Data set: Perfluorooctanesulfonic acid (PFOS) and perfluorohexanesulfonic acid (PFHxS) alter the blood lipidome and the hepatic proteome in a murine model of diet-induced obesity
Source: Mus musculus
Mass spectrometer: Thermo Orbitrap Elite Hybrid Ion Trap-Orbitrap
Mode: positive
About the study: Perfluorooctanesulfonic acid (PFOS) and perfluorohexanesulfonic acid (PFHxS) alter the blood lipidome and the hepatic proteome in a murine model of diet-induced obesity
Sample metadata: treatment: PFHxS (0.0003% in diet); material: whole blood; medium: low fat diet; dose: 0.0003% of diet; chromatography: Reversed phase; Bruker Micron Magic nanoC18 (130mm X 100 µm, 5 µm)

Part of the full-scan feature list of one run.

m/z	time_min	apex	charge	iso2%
408.909	52.69	1.6e3	-	-
523.358	52.69	1.5e3	-	-
618.375	52.73	5.5e3	1	-
633.395	52.73	3.5e3	-	-
625.085	52.73	3.4e3	-	-
648.386	52.73	2.5e3	-	-
554.854	52.73	2.1e3	-	-
602.521	52.73	1.7e3	-	-
399.770	52.75	4.5e3	-	-
530.137	52.75	2.2e3	-	-
651.533	52.75	1.9e3	-	-
712.112	52.75	1.5e3	-	-
606.376	52.75	1.5e3	-	-
459.906	52.81	9.5e3	-	-
912.523	52.81	7.2e3	1	-
544.339	52.81	6.3e3	1	-
522.355	52.81	4.4e3	-	-
627.533	52.81	4.2e3	-	-
597.059	52.81	3.8e3	1	-
477.917	52.81	2.7e3	-	-
357.049	52.81	2.2e3	-	-
653.384	52.81	1.9e3	-	-
778.448	52.81	1.9e3	-	-
594.376	52.81	1.5e3	-	-
874.201	52.81	1.3e3	-	-
632.391	52.85	1.0e4	-	-
622.370	52.85	6.9e3	1	-
503.332	52.85	5.6e3	-	-
655.314	52.85	4.5e3	1	-
911.144	52.85	3.2e3	1	54
692.413	52.85	2.5e3	-	-
690.396	52.85	2.3e3	-	-
525.374	52.85	2.0e3	-	-
634.370	52.85	1.9e3	-	-
358.071	52.85	1.9e3	-	-
855.514	52.85	1.8e3	-	-
599.253	52.85	1.7e3	-	-
620.392	52.85	1.7e3	-	-
840.575	52.85	1.6e3	-	-
650.403	52.85	1.2e3	-	-
